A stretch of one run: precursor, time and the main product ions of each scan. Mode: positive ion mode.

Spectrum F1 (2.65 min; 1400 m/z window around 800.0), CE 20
|M/Z|Relative intensity|
|:-:|:-:|
|132.113|999|

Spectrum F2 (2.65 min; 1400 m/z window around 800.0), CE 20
|M/Z|Relative intensity|
|:-:|:-:|
|132.114|999|
|235.137|81|

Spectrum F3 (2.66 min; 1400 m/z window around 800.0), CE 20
|M/Z|Relative intensity|
|:-:|:-:|
|132.114|999|
|231.106|53|
|231.110|63|

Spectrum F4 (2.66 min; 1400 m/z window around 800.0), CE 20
|M/Z|Relative intensity|
|:-:|:-:|
|132.114|999|

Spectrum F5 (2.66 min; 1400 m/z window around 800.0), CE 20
|M/Z|Relative intensity|
|:-:|:-:|
|132.114|999|
|133.118|129|

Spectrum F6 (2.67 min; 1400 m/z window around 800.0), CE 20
|M/Z|Relative intensity|
|:-:|:-:|
|132.114|999|
|133.114|80|

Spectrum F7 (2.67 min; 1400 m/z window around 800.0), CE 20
|M/Z|Relative intensity|
|:-:|:-:|
|132.114|999|
|231.106|102|

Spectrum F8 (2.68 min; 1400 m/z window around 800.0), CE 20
|M/Z|Relative intensity|
|:-:|:-:|
|132.113|999|
|133.118|94|

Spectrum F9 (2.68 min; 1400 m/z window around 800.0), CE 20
|M/Z|Relative intensity|
|:-:|:-:|
|132.114|999|

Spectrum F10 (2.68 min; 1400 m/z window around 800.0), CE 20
|M/Z|Relative intensity|
|:-:|:-:|
|132.114|999|
|231.096|86|
|235.137|81|

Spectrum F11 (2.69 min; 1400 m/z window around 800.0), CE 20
|M/Z|Relative intensity|
|:-:|:-:|
|132.098|132|
|132.114|999|

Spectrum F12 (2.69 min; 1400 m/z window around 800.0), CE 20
|M/Z|Relative intensity|
|:-:|:-:|
|132.114|999|

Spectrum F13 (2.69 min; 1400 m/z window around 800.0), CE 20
|M/Z|Relative intensity|
|:-:|:-:|
|132.114|999|

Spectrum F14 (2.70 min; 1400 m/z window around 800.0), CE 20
|M/Z|Relative intensity|
|:-:|:-:|
|132.114|999|

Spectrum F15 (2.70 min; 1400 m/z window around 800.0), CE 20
|M/Z|Relative intensity|
|:-:|:-:|
|132.112|999|

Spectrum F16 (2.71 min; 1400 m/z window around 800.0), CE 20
|M/Z|Relative intensity|
|:-:|:-:|
|132.114|999|

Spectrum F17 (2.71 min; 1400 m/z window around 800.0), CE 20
|M/Z|Relative intensity|
|:-:|:-:|
|132.114|999|
|133.111|101|
|133.117|139|

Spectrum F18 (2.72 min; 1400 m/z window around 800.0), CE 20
|M/Z|Relative intensity|
|:-:|:-:|
|132.111|999|
|133.117|93|

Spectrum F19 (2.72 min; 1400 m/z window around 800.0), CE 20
|M/Z|Relative intensity|
|:-:|:-:|
|132.114|999|

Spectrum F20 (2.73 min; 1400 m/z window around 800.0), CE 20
|M/Z|Relative intensity|
|:-:|:-:|
|132.113|999|

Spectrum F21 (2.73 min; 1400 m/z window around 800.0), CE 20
|M/Z|Relative intensity|
|:-:|:-:|
|132.114|999|

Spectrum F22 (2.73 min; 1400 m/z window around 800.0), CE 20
|M/Z|Relative intensity|
|:-:|:-:|
|132.113|999|

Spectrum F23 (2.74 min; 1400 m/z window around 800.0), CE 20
|M/Z|Relative intensity|
|:-:|:-:|
|132.114|999|

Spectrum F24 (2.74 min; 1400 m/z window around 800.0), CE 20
|M/Z|Relative intensity|
|:-:|:-:|
|132.114|999|

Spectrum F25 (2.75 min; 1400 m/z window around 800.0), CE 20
|M/Z|Relative intensity|
|:-:|:-:|
|132.114|999|

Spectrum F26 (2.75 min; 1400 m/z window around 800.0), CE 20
|M/Z|Relative intensity|
|:-:|:-:|
|132.114|999|

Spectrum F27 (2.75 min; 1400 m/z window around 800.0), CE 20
|M/Z|Relative intensity|
|:-:|:-:|
|132.114|999|
|133.115|122|

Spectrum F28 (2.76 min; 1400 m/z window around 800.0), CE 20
|M/Z|Relative intensity|
|:-:|:-:|
|132.113|999|

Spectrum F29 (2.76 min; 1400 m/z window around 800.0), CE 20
|M/Z|Relative intensity|
|:-:|:-:|
|132.112|999|

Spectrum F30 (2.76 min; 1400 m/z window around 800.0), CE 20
|M/Z|Relative intensity|
|:-:|:-:|
|132.113|999|

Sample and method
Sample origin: Centella asiatica
Mass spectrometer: Waters Synapt-XS
Callus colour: white
Material: callus
Treatment: white fluorescent light
Method: HSS T3 C18 reversed phase, positive ESI, Synapt XS
Extract: methanol
This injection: sample source: Centella callus
Project: Reprogramming the metabolome of Centella asiatica (L.) Urban callus: Profiling of newly synthesized cryptic anthocyanins triggered by LED light exposure
Repository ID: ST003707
